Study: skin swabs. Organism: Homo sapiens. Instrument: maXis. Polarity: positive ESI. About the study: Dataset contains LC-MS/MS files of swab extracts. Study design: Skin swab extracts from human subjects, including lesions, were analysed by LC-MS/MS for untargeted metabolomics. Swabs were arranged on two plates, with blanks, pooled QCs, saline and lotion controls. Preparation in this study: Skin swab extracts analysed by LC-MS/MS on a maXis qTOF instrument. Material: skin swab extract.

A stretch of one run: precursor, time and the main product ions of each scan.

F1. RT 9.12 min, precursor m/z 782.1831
intense (> 20 %): m/z 357.0690 782.1863
moderate (5–20 %): m/z 145.0733 145.1319 156.0513 228.1314 233.1790 266.9950 267.9908 268.9901 274.1215 301.0574 305.2433 308.0242 355.0726 371.1015 376.0322 385.2876 387.2992 429.0914 431.0850 451.0918 541.5283 559.5085 613.4696 646.7706 734.0615 778.5507

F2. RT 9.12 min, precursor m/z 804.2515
intense (> 20 %): m/z 117.0879 157.1040 173.1507 197.0804 214.1599 228.1204 231.2013 235.1796 241.1934 291.2214 355.0708 388.2960 420.9565 429.2782 446.3132 487.3192 487.3492 543.4112 576.3668 576.9027 587.5425 686.5616 793.5373 800.5452 801.6353 802.5557 802.6448 804.2604

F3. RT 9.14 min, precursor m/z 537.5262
intense (> 20 %): m/z 282.2780 283.2829 471.7919 512.8163
moderate (5–20 %): m/z 98.9876 101.1003 216.9935 228.1239 253.0400 270.1281 274.7948 281.2872 281.3042 299.3018 300.3003 309.1248 318.8143 319.7893 362.0835 363.7918 368.9323 371.1723 408.8033 453.7911 471.9182 489.8143 497.0099 516.8383

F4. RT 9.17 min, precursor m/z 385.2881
intense (> 20 %): m/z 244.0873 385.2928
moderate (5–20 %): m/z 163.9186 195.2106 210.8143 212.2205 216.0260 221.2236 228.1135 229.1218 230.1210 231.8962 249.0164 298.8525 338.3448 383.2925
faint (≤ 5 %): m/z 153.0463 338.2638 347.1126

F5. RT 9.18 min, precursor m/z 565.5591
intense (> 20 %): m/z 217.0103 281.2978 282.2791 299.3078 300.3169 310.3141 330.8987 332.8573 425.0681 563.3959
moderate (5–20 %): m/z 228.1214 229.1241 311.3139 330.8352 350.9295 357.9908 358.8470 422.9982 490.8840 526.1488 544.9427 548.5562 563.3278

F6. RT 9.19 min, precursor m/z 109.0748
intense (> 20 %): m/z 98.9459 109.0785

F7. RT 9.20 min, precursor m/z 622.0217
intense (> 20 %): m/z 622.0247
moderate (5–20 %): m/z 117.0912 137.1338 188.0974 225.9337 228.1218 229.1357 233.9163 252.9213 287.9521 307.8364 312.9604 343.2214 354.9810 398.8347 413.9775 416.1068 424.9918 435.1798 475.9854 485.4460 540.0016 540.9863 573.9434 603.5193 605.5691 619.4149 619.5603

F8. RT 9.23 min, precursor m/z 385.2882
intense (> 20 %): m/z 97.0669 228.1277 338.3279 343.9192 345.1213 383.2440 383.3127 383.3536

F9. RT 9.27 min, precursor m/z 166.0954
intense (> 20 %): m/z 107.0631 166.0985
moderate (5–20 %): m/z 107.9666 156.9943
faint (≤ 5 %): m/z 160.0462

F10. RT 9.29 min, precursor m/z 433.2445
intense (> 20 %): m/z 228.1211
moderate (5–20 %): m/z 162.9120 225.9139 229.1238 316.1938 333.1645 431.1975

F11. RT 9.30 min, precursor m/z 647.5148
intense (> 20 %): m/z 647.5237
moderate (5–20 %): m/z 98.9851 117.0932 175.1303 228.1184 349.2541 463.3713
faint (≤ 5 %): m/z 249.2128 299.0136 307.2151 320.0177 322.0126 333.0647 343.8204 369.3580 374.3135 383.2064 395.8063 434.2502 476.2393 481.2485 481.9163 587.5457 603.9516 621.4146 629.4979 639.4626 644.4689

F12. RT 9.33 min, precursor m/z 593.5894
intense (> 20 %): m/z 310.3084 311.3119 593.5948
moderate (5–20 %): m/z 173.1469 196.9895 220.0244 228.1241 241.2391 283.1061 283.2655 291.2195 292.3035 301.1295 309.3255 310.3672 327.3368 401.9476 405.1169 443.3822 532.3173 545.1884 545.4478 553.4021 554.4224 576.5608 590.7521 590.9026 591.0628

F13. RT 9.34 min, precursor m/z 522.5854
intense (> 20 %): m/z 98.9854 200.2064 226.0980 226.1746 228.1337 234.0026 256.1076 268.2239 298.3501 303.0436 322.0097 324.0516 335.1750 351.9474 352.2081 362.1790 388.9202 445.9776 481.3574 489.2839 519.2872
moderate (5–20 %): m/z 395.3177 437.9608 464.6554

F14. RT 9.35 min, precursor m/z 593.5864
intense (> 20 %): m/z 310.3110 593.5952
moderate (5–20 %): m/z 228.1182 242.0448 251.1892 270.1508 285.0169 311.3146 312.3264 327.3399 328.3334 367.2254 390.9623 505.8884 582.8702 591.0708 591.3442 592.0666
faint (≤ 5 %): m/z 193.0895 342.0018 391.9579 482.8924 566.3214 575.5853 576.5475 586.7200 590.5320 591.6490

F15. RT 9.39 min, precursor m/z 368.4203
intense (> 20 %): m/z 368.4203
moderate (5–20 %): m/z 219.0354 228.1163 228.1901 233.0934 259.9847 277.1423 297.9082 311.3117 324.0420 334.1491
faint (≤ 5 %): m/z 366.3697

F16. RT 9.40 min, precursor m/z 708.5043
intense (> 20 %): m/z 383.1443 495.2657 551.3323 607.3880 608.3851 663.4520 708.5094
moderate (5–20 %): m/z 175.1310 228.1238 244.1765 302.0500 327.0809 384.1547 439.1795 439.2087 440.2072 468.4380 496.2711 496.3296 499.3060 552.3179 609.4246 621.0708 622.0070 663.3683 664.4526 665.4504 687.4748

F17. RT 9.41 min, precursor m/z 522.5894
intense (> 20 %): m/z 191.9506 228.1207 262.0533 297.0602 297.1143 298.3441 307.0208 316.0686 322.0612 336.8724 459.4186 485.0028 507.4303 511.5644
moderate (5–20 %): m/z 254.8059

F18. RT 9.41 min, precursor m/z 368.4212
intense (> 20 %): m/z 165.1309 368.4239
moderate (5–20 %): m/z 101.0730 135.0963 186.1855 238.0598 244.0123 255.0815 286.0431 301.0880 312.1796 323.0391 326.0634 341.0502 355.0696 358.4086
faint (≤ 5 %): m/z 175.8988

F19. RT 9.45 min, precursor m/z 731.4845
intense (> 20 %): m/z 607.3824 686.4356 687.4401 688.4424 731.4874
moderate (5–20 %): m/z 188.1180 193.1886 228.1232 331.2091 365.7680 383.1412 417.0290 436.2436 440.2048 451.3378 495.2617 518.3544 518.8317 522.9486 528.9800 589.4953 636.1545 687.4934 691.9293 697.4544 713.9269 727.4576 728.4716

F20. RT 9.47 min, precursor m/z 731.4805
intense (> 20 %): m/z 236.1617 280.2987 685.4584 686.4422 687.4348 688.4503
moderate (5–20 %): m/z 117.0922 161.1179 327.0712 328.0734 401.9570 410.9588 414.0891 435.2112 439.2043 440.2091 444.9337 479.9105 497.3718 526.2861 526.3608 607.3948 645.8414 664.4691 683.4308 688.5301 706.3482 728.4701

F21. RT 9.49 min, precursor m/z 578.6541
intense (> 20 %): m/z 578.6583
moderate (5–20 %): m/z 307.2614
faint (≤ 5 %): m/z 221.0826 221.1716 249.2612 275.9203 298.0319 299.3545 316.2473 318.0280 327.3690 340.7156 348.1646 406.0280 448.1871 505.7435 512.1079 513.8791 517.8109 526.8711 531.8181 534.2835 559.0225

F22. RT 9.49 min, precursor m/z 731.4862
intense (> 20 %): m/z 133.0864 223.9429 225.9673 229.1174 321.3374 362.0454 380.0802 519.3126 652.4367 663.4755 687.4800 688.4437 688.4756 695.5781 727.4741 728.0084 729.5391 731.4923
moderate (5–20 %): m/z 228.1198 383.1514 399.3089 420.0087 496.2825 529.0293 670.1764 686.4418 693.0280 728.5452

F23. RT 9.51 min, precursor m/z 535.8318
intense (> 20 %): m/z 185.1280 215.7867 228.1227 254.2484 274.8048 282.2771 299.3102 317.7929 318.7918 322.0092 363.7889 408.7899 408.8913 413.8030 453.7833 453.8180 469.8112 471.7992 476.0505 489.8078 494.8032 517.2463
moderate (5–20 %): m/z 112.9953 289.7908 312.7971 379.7841 472.7883 533.8257

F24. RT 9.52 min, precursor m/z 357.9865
intense (> 20 %): m/z 143.9577 228.1227
moderate (5–20 %): m/z 134.0893 159.0986 205.8730 240.2319 265.2709 272.0060 314.8549
faint (≤ 5 %): m/z 327.0578

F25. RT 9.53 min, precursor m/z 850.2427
intense (> 20 %): m/z 223.0635 267.0003 281.0487 299.0595 341.0193 355.0716 356.0721 357.0686 371.1036 372.1026 445.1199
moderate (5–20 %): m/z 207.0338 248.9863 265.0188 268.9875 282.0514 285.0075 342.0191 359.0251 360.0238 373.0951 429.0859 447.1223 503.1080 519.1494 807.9883 815.2147 850.2427

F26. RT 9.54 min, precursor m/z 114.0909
intense (> 20 %): m/z 114.0918
faint (≤ 5 %): m/z 79.6130

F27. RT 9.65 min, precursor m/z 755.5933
intense (> 20 %): m/z 755.5949
moderate (5–20 %): m/z 148.0679 233.1908 283.2653 356.2717 374.8924 393.2743 471.2960 548.1617 752.6418 752.9744
faint (≤ 5 %): m/z 153.1698 258.0316 322.2379 377.1315 431.0363 554.0536 569.3191 635.3915 635.5305 655.1518 671.9948 674.1976 720.5408 735.6020 737.2218 752.5688 753.6104

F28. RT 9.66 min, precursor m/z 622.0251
intense (> 20 %): m/z 218.1222 228.1143 229.1210 253.2270 267.2527 280.2631 284.2817 298.0385 298.3067 299.2719 302.0604 304.9548 320.0089 381.3928 382.3597 540.0200 558.0298 559.2510 601.5582 602.5703 615.4391 618.4967 619.4303 620.1802
moderate (5–20 %): m/z 282.2602 455.9799 509.1969 541.2603

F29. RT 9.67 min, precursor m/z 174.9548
intense (> 20 %): m/z 133.9322 174.9586
moderate (5–20 %): m/z 94.8998 134.9291 135.9253 151.9381 153.9420 171.9802

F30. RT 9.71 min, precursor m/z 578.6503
intense (> 20 %): m/z 115.9651 174.0776 183.1760 207.2111 230.1090 264.1014 267.1729 268.2998 296.2909 298.3463 309.3416 317.1932 326.3775 327.3831 355.3113 372.9998 389.9675 393.1789 440.9992 453.1963 497.3697 497.9425 499.1633 542.1072 575.0823 576.3812 576.6312 576.9482

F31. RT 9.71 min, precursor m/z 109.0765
intense (> 20 %): m/z 109.0760

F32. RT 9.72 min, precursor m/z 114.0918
intense (> 20 %): m/z 114.0928
moderate (5–20 %): m/z 96.0826 101.6246

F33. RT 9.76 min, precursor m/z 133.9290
intense (> 20 %): m/z 92.9037 119.9755 133.9298

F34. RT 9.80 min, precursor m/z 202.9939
intense (> 20 %): m/z 133.9712 160.9500 161.9708 162.9187
moderate (5–20 %): m/z 181.9156

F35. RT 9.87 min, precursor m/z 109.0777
intense (> 20 %): m/z 109.0781

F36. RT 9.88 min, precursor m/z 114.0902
intense (> 20 %): m/z 114.0931
faint (≤ 5 %): m/z 98.0969

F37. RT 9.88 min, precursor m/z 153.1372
intense (> 20 %): m/z 107.0490 110.0738 134.9224 153.1356

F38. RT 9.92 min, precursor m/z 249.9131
intense (> 20 %): m/z 80.9485 90.9783 121.1041 166.1037 203.9144 205.9284 248.1497
moderate (5–20 %): m/z 191.0303 192.8190 193.9240 213.0144

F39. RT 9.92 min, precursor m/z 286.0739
intense (> 20 %): m/z 204.1152 228.1216 240.2240
moderate (5–20 %): m/z 226.0986 229.1219 231.8793 284.2877

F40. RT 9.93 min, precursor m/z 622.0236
intense (> 20 %): m/z 175.1301 190.9165 193.1412 208.8996 239.8864 252.9291 261.0369 323.0313 330.0200 341.9665 367.7539 369.2060 374.7617 380.2433 401.9909 455.7572 455.9864 460.7361 470.7444 487.1825 487.3306 540.0234 565.8880 575.9490 578.9842 619.0904 619.3956 620.3962

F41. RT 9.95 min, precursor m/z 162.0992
intense (> 20 %): m/z 122.0689 146.0641 162.1018
moderate (5–20 %): m/z 96.0711 120.0788 137.9741 150.9798

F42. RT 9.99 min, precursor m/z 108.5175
intense (> 20 %): m/z 81.9981 82.9953 89.0077 99.9500
moderate (5–20 %): m/z 86.9856
